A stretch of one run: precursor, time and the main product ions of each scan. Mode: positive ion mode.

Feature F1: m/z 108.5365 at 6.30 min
m/z (Th),Abund
79.0174,84
87.0037,100
98.0118,24
105.0527,7

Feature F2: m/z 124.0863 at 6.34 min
m/z (Th),Abund
83.0203,6
124.0853,100

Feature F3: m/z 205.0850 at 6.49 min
m/z (Th),Abund
83.9778,4
121.0254,39
130.0867,57
135.9590,33
146.1078,4
149.0205,40
151.1102,100
162.9397,39
169.2193,4
179.1075,37
181.0070,47
181.0311,36
187.0021,35
187.0538,44
188.1130,32
201.7656,12

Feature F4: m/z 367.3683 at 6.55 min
m/z (Th),Abund
94.0726,42
137.0864,52
154.1000,62
185.0237,32
205.1955,35
213.2009,32
235.1512,41
248.1649,48
248.9328,38
254.1003,45
254.2433,50
267.1437,52
269.3123,37
284.1578,34
301.2588,30
304.2650,30
305.9180,29
322.2802,46
323.3018,29
324.3334,50
343.2145,38
345.2084,60
346.2377,47
349.1850,37
350.3526,48
365.1721,30
365.3582,34
367.3674,100

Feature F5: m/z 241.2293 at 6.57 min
m/z (Th),Abund
146.1927,7
155.0022,42
159.8590,7
172.0945,100
174.0991,58
174.9317,44
176.9544,73
183.0843,69
199.0675,48
219.9743,65

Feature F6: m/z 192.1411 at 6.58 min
m/z (Th),Abund
83.0696,71
119.0480,95
121.9134,8
131.0823,61
132.0881,8
136.0082,74
147.8873,8
149.9764,100
150.9568,31
170.0461,65
176.1036,82

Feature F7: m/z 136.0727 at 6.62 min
m/z (Th),Abund
126.0325,9
136.0726,100

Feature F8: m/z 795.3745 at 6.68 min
m/z (Th),Abund
120.9956,26
176.9534,38
178.9517,26
181.8920,17
194.9583,20
202.0946,20
250.9793,22
266.9936,34
294.9911,22
295.1786,17
335.1812,20
342.0739,18
361.3036,18
414.1265,19
417.1677,84
417.2518,23
418.1702,51
419.1781,51
435.1709,70
442.9250,18
555.1669,18
607.7793,19
723.3574,26
724.3484,18
727.4070,21
780.5833,24
793.4677,18
795.3688,100

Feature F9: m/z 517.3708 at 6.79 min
m/z (Th),Abund
89.0595,8
140.9963,7
161.0876,5
165.0839,6
169.0672,7
224.1004,8
225.1493,7
228.0793,10
254.0523,6
270.1342,7
276.1472,7
313.6925,6
322.9290,7
331.1878,8
332.0278,7
332.2887,8
344.1680,7
359.2077,6
371.1639,8
373.1813,6
375.9595,11
379.1505,8
401.0481,10
459.1437,8
459.2033,6
471.2747,7
492.4622,7
517.3715,100

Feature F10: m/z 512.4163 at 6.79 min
m/z (Th),Abund
89.0583,37
133.0850,33
135.1098,17
155.0512,20
175.1337,22
177.1125,18
194.9424,25
240.0229,22
257.2566,19
270.0787,23
271.2333,17
296.2270,16
301.2716,15
319.2560,23
327.1977,21
337.2030,17
344.8728,17
371.1486,20
371.2137,15
446.7673,23
454.2449,21
455.0673,19
463.4308,29
470.3214,17
473.3098,15
495.3904,81
496.3999,37
512.4172,100

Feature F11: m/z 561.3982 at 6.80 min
m/z (Th),Abund
97.0968,14
133.0815,12
230.9861,8
242.1159,14
273.2639,11
284.1200,16
303.2314,10
311.1132,13
311.2605,12
327.2198,11
337.1081,10
343.1323,9
347.2176,12
352.3004,10
361.2038,11
377.1400,9
419.2505,12
420.3300,10
469.2828,10
484.2813,13
499.9912,7
505.3536,8
508.0119,9
543.3110,13
543.3435,12
558.4343,10
559.3038,12
561.3933,100

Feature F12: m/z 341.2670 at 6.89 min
m/z (Th),Abund
80.9451,20
135.0038,28
156.0483,18
181.9854,17
187.1116,28
190.0741,22
199.1823,14
204.1428,7
224.0711,16
225.0185,21
233.0367,17
241.2293,18
253.2074,22
263.0775,15
265.1583,26
270.1054,26
282.2871,15
283.2466,25
297.3304,18
301.0617,35
301.1480,23
305.2816,16
321.2740,20
325.2419,16
325.3243,23
326.3256,18
339.3413,26
341.2688,100

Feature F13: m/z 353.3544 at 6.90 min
m/z (Th),Abund
99.0653,17
113.0807,13
115.0667,15
117.0781,17
125.0775,16
127.0957,19
135.1161,16
153.1612,18
155.1805,20
158.9730,16
230.1347,22
256.1173,16
285.2651,14
287.9308,15
302.2536,14
313.2912,21
314.2927,14
320.2621,37
329.2887,15
331.3098,64
332.3075,16
332.6924,13
335.2102,14
336.2958,13
338.3370,15
351.2278,20
351.3519,16
353.3550,100

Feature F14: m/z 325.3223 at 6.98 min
m/z (Th),Abund
86.9689,2
96.0888,28
98.9791,18
111.1171,20
155.0566,24
190.9277,15
193.1677,18
200.9119,18
200.9541,13
204.0891,2
214.1192,24
264.1204,15
267.2607,4
269.1687,17
269.2568,18
280.3100,20
283.0562,12
285.2816,12
307.2547,17
309.2724,18
321.2887,14
323.1588,22
323.1838,12
323.2124,19
323.2999,14
325.3246,100

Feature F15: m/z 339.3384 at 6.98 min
m/z (Th),Abund
101.0589,100
114.0919,47
114.1514,6
133.0635,60
133.0979,70
200.1798,44
212.0760,43
263.1391,47
268.8557,32
269.0937,15
269.2339,49
298.2399,60
310.3152,22
323.2660,43
337.1091,53
337.3282,41

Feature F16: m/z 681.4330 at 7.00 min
m/z (Th),Abund
133.0865,24
155.0541,18
185.0155,22
191.0816,21
192.1467,24
210.9194,20
221.1377,25
269.9587,22
313.1973,31
321.1960,20
371.2838,22
371.7628,20
414.2354,17
434.1429,24
434.7769,17
468.8538,31
492.1903,20
495.4907,31
503.3058,24
514.1487,17
590.7061,22
598.1855,28
609.5396,16
637.7440,24
643.3242,16
663.4434,29
679.4420,30
681.4370,100

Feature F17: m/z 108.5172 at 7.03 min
m/z (Th),Abund
75.8666,89
91.1033,24
98.0120,90
99.5097,100
106.5376,98

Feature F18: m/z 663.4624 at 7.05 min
m/z (Th),Abund
123.0906,25
172.0951,27
173.0196,34
173.0772,27
187.0952,46
193.0872,34
223.0008,29
224.0203,32
269.2531,33
282.1967,31
288.9194,41
304.0182,32
373.1857,32
375.7056,28
376.2144,41
454.1989,30
454.3768,27
459.2849,30
460.2697,28
469.7660,32
504.4128,50
587.2213,30
606.0926,34
622.2462,30
642.4257,32
645.4073,44
660.3832,31
663.4644,100

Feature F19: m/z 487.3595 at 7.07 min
m/z (Th),Abund
173.0799,19
178.0960,26
197.0610,20
203.1158,25
221.0488,18
245.0705,22
270.9851,18
280.9892,17
299.2293,19
301.2826,25
311.2968,18
330.2413,20
337.1709,25
352.8947,22
369.0610,15
371.1570,19
375.2975,18
383.1552,23
394.9724,16
403.3536,17
405.8250,15
419.1945,14
424.0197,18
456.2396,15
472.3468,19
472.7963,23
485.2760,22
487.3616,100

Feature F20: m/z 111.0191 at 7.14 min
m/z (Th),Abund
89.0201,100
97.0066,80

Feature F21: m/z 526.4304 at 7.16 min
m/z (Th),Abund
85.0986,48
109.0620,40
127.1445,42
133.0912,45
175.1100,41
221.1369,30
249.1014,32
259.0743,30
284.9081,34
329.2081,39
366.8254,45
370.9456,41
386.0375,39
393.3098,40
395.2126,39
408.3272,31
413.2594,35
415.2746,30
427.2838,33
429.8934,33
449.3260,40
463.6920,41
469.3776,35
486.0987,38
507.3668,34
508.2270,37
509.4048,100
526.4312,80

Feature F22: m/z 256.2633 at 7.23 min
m/z (Th),Abund
81.0255,6
123.0817,9
127.1065,1
131.0799,11
144.1323,5
153.0180,9
158.1463,9
161.9468,7
166.1330,6
173.0771,1
174.0987,3
178.1674,6
197.0691,1
201.1003,2
213.0088,9
215.1126,7
216.1162,7
220.2127,7
234.0847,6
236.1669,11
238.0313,9
239.1328,6
239.1514,16
252.9414,5
254.1983,5
256.2623,100

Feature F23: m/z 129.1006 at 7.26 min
m/z (Th),Abund
87.7734,4
96.2075,4
129.1039,100

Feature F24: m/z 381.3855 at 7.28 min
m/z (Th),Abund
132.9904,16
139.1099,29
149.1307,33
154.1224,33
170.1866,24
188.1007,44
196.1416,36
213.1199,15
233.1466,26
237.1252,18
264.9907,35
267.1538,30
275.0330,3
277.9090,13
280.2972,28
292.2655,28
294.3152,19
338.3373,29
357.2001,31
362.3463,21
363.3463,22
364.3106,42
366.2790,13
379.3308,31
381.3847,100

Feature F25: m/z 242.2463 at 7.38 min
m/z (Th),Abund
85.0969,86
99.1152,75
101.0588,69
106.0600,8
113.1306,80
174.1041,8
184.8855,48
224.1127,100
226.1771,72
229.8487,8

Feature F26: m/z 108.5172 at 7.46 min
m/z (Th),Abund
88.6958,7
98.0118,100

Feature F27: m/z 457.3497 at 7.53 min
m/z (Th),Abund
109.1224,15
127.1470,13
145.1008,17
149.1327,19
155.0514,29
165.1608,16
184.9206,15
189.1049,24
189.1596,15
210.1085,17
242.1039,15
250.9126,16
267.1595,16
329.8402,16
330.2953,16
343.7851,22
351.3351,16
384.3447,14
387.3010,20
395.3833,16
413.3814,14
414.2711,17
419.3327,16
428.1768,19
455.1868,16
455.3358,25
455.3862,15
457.3507,100

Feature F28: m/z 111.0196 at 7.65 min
m/z (Th),Abund
75.0309,4
88.0067,49
88.0235,44
97.0086,47
97.0286,47
100.0124,100
101.0111,40
106.0111,13
107.0145,48
107.1236,20
109.0957,25
111.0167,36

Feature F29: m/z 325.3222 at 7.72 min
m/z (Th),Abund
89.0581,12
99.1138,15
109.0978,18
113.0771,15
131.1146,13
165.9287,16
193.1928,24
215.9300,13
229.1957,10
261.9005,16
264.2694,19
267.2708,42
267.3130,14
268.0384,25
279.9012,20
281.3099,13
284.2956,16
284.8121,12
285.2829,100
286.2903,9
293.2485,15
293.9742,9
303.2906,9
304.2896,26
309.2274,7
323.2307,25
323.3044,36
325.3210,44

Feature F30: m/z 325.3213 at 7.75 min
m/z (Th),Abund
95.0820,22
103.0755,23
113.1320,22
117.0867,19
133.0981,21
155.1162,33
155.1633,24
173.1562,31
193.8760,27
212.0936,27
235.0874,18
241.1156,31
249.2531,19
251.2377,21
253.2618,25
256.8880,26
267.2684,44
268.2728,97
278.2272,33
281.9638,25
284.3023,24
284.8792,25
285.2827,60
286.2802,20
294.1037,23
303.2877,26
310.1965,20
325.3205,100

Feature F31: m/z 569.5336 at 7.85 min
m/z (Th),Abund
129.0984,16
133.0865,17
177.1133,26
185.0048,21
199.1012,17
202.8782,16
221.2265,16
231.1350,16
282.1540,15
311.1740,19
311.2988,30
313.2995,19
317.2526,16
318.2704,16
342.2135,25
342.2466,21
361.2014,18
397.1928,19
469.3751,18
499.0866,18
510.2658,20
525.3672,23
529.0603,17
539.5012,19
541.3546,19
551.5280,17
567.8820,24
569.5339,100

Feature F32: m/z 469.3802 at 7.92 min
m/z (Th),Abund
95.0800,79
164.9287,100
175.1132,65
212.7657,84
251.1681,65
281.1629,56
287.1750,86
289.1363,75
296.9162,78
297.2212,100
301.1794,90
314.1938,81
332.2572,79
333.1856,64
339.0577,92
363.3128,60
363.4076,83
364.7467,79
367.2761,94
381.2451,86
416.2287,52
421.3552,73
422.3434,64
422.3761,57
435.3741,52
462.4571,67
467.4008,65
467.4300,76

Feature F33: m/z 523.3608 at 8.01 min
m/z (Th),Abund
106.9568,16
133.0868,21
165.9361,23
184.8938,19
200.8611,26
220.2191,14
221.2086,19
223.0635,17
248.1616,23
249.1994,17
263.0584,13
276.2009,16
313.2767,25
315.2624,12
338.3403,25
347.0149,13
381.2936,26
405.3408,20
407.4048,13
417.2269,14
419.2354,12
437.7584,12
485.3771,16
504.2115,14
520.3704,12
521.2098,14
521.3376,28
523.3639,100

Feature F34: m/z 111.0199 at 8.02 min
m/z (Th),Abund
88.0215,26
97.0086,50
98.0042,26
100.0122,100
100.0560,6
106.0204,32
108.9232,8
109.0162,29

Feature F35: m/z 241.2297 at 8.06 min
m/z (Th),Abund
83.0769,33
97.0989,29
111.1401,10
112.1169,29
127.1482,47
143.1079,4
157.8567,4
172.1042,100
174.0124,40
200.0868,12
206.2075,34
224.0682,38
241.2260,52

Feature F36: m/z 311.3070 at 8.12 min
m/z (Th),Abund
121.1002,24
141.1665,25
150.1029,29
155.1603,22
175.1075,20
184.8853,22
195.1759,30
230.0053,33
240.1587,32
240.2173,14
251.0069,3
251.1392,19
271.2608,60
284.1505,21
295.1982,20
311.3034,100

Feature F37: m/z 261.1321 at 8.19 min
m/z (Th),Abund
155.0685,17
233.1365,23
237.9944,21
241.9551,3
261.1329,100

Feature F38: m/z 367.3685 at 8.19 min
m/z (Th),Abund
109.0974,45
148.0032,34
161.1204,34
172.1080,38
174.0960,37
176.9724,39
198.8622,30
211.1845,48
221.1902,37
232.8967,49
238.2122,38
249.2552,40
252.8812,39
267.0584,43
270.1212,30
295.2731,34
312.1346,25
322.3590,60
323.3509,29
331.2097,45
344.3340,52
352.1587,52
352.3304,34
365.1311,47
365.1709,26
365.2621,38
365.3480,100
367.3702,99

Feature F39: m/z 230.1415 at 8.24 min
m/z (Th),Abund
146.9531,7
172.0795,34
172.0977,21
184.8908,57
188.1191,29
188.1437,7
188.9709,11
189.1185,32
189.9314,24
190.8971,21
198.0669,19
198.2348,10
199.0867,26
212.1653,20
230.1418,100

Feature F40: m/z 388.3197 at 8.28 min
m/z (Th),Abund
91.0503,6
95.0891,28
178.9514,2
184.8910,15
190.9001,16
201.0442,17
206.1219,23
213.0149,16
247.1321,23
252.8786,19
255.9896,5
276.8587,15
279.0663,18
282.9958,5
283.0192,7
305.0351,22
312.1212,14
323.3265,16
342.3156,14
342.3246,12
345.2429,19
346.3038,16
349.3965,16
371.0537,13
373.0401,8
380.3602,23
386.3510,13
388.3172,100

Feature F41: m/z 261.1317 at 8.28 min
m/z (Th),Abund
103.1139,2
183.0868,17
184.0242,13
185.0992,15
186.1122,6
198.0419,10
198.0783,14
204.1514,12
218.9580,15
222.0875,12
230.8718,6
261.1342,100

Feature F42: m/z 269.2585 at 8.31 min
m/z (Th),Abund
98.9830,46
154.9675,47
155.0541,29
167.0983,4
172.0901,35
185.1101,29
194.0806,27
196.1747,44
205.1669,4
211.2082,28
226.1474,63
229.1412,82
231.9728,33
236.2621,4
269.2580,100

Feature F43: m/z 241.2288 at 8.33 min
m/z (Th),Abund
85.1026,44
109.0873,5
129.1096,79
172.0955,39
173.1063,56
174.1018,37
237.0330,34
239.1774,42
241.2301,100

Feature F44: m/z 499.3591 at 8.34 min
m/z (Th),Abund
114.0962,25
123.1195,23
158.9629,23
172.0042,22
183.1112,33
194.9792,33
219.1794,33
226.9466,26
235.1055,23
269.2601,25
284.8051,22
310.2207,36
318.9872,23
342.3200,26
342.7763,23
356.8239,25
385.2346,26
388.3157,42
429.2891,39
429.3221,33
437.3427,28
440.2831,21
465.3604,36
466.3517,31
497.2195,21
497.3113,30
497.3701,28
499.3595,100

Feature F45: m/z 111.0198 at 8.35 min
m/z (Th),Abund
83.9346,50
93.1147,14
97.9513,38
98.0064,57
98.9594,30
99.9448,30
100.0155,100
101.8701,29
102.9828,12
109.0168,50

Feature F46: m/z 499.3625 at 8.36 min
m/z (Th),Abund
116.0820,51
136.0734,64
165.1024,65
174.0809,69
214.2183,73
229.1294,45
268.2564,61
296.1597,80
319.0797,50
346.7931,97
383.2783,87
388.3369,64
388.7862,46
389.3470,62
412.7318,62
430.1754,84
430.9097,91
434.3337,81
439.3618,65
448.3210,55
452.3503,57
458.1407,55
460.2751,68
473.3290,80
476.4051,57
479.2778,100
481.2428,50
497.3534,45

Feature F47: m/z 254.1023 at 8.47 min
m/z (Th),Abund
82.9559,18
109.0669,23
115.9645,14
125.1023,19
134.9767,23
159.0311,10
159.1163,23
172.0970,51
172.9343,10
173.1016,25
184.8647,2
184.8837,17
195.0825,5
229.9644,23
237.2297,26
239.1444,19
252.1467,13
254.1024,100

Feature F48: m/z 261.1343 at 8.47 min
m/z (Th),Abund
111.0652,13
118.9683,14
149.0679,10
172.1195,17
173.0624,23
175.0007,9
178.0968,13
188.9992,15
189.0922,27
190.1215,13
197.9393,28
203.0317,15
215.1073,14
221.1118,9
230.0006,17
237.9008,13
243.0960,13
244.1170,12
261.1336,100

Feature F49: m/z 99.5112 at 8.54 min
m/z (Th),Abund
88.0022,63
97.0121,100

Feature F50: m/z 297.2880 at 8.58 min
m/z (Th),Abund
111.1184,10
115.9589,11
130.9609,13
144.1244,1
145.9105,1
160.9128,12
164.9631,1
178.0231,13
184.8897,7
191.1791,12
216.0127,13
217.9808,9
219.1360,7
219.2125,8
220.8640,11
229.0672,6
239.1386,7
251.9892,9
252.8863,15
279.2304,7
297.2896,100

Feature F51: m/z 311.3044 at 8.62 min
m/z (Th),Abund
111.1100,29
127.0857,28
172.0993,39
184.8870,16
197.0904,29
210.1216,25
221.2188,46
230.1367,18
239.0803,29
239.1418,6
241.9911,29
242.8454,31
244.0087,18
247.2524,26
252.1502,20
267.1384,21
281.1774,33
295.2239,28
309.2875,26
311.3005,100

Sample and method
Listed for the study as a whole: Homo sapiens, environmental samples
Acquired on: maXis
Preparation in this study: Skin swabs extracted; C18 reversed-phase LC-MS/MS, positive mode, maXis qTOF.
Sample: material: Purel hand sanitizer; method: C18 reversed-phase, positive mode, maXis
Title: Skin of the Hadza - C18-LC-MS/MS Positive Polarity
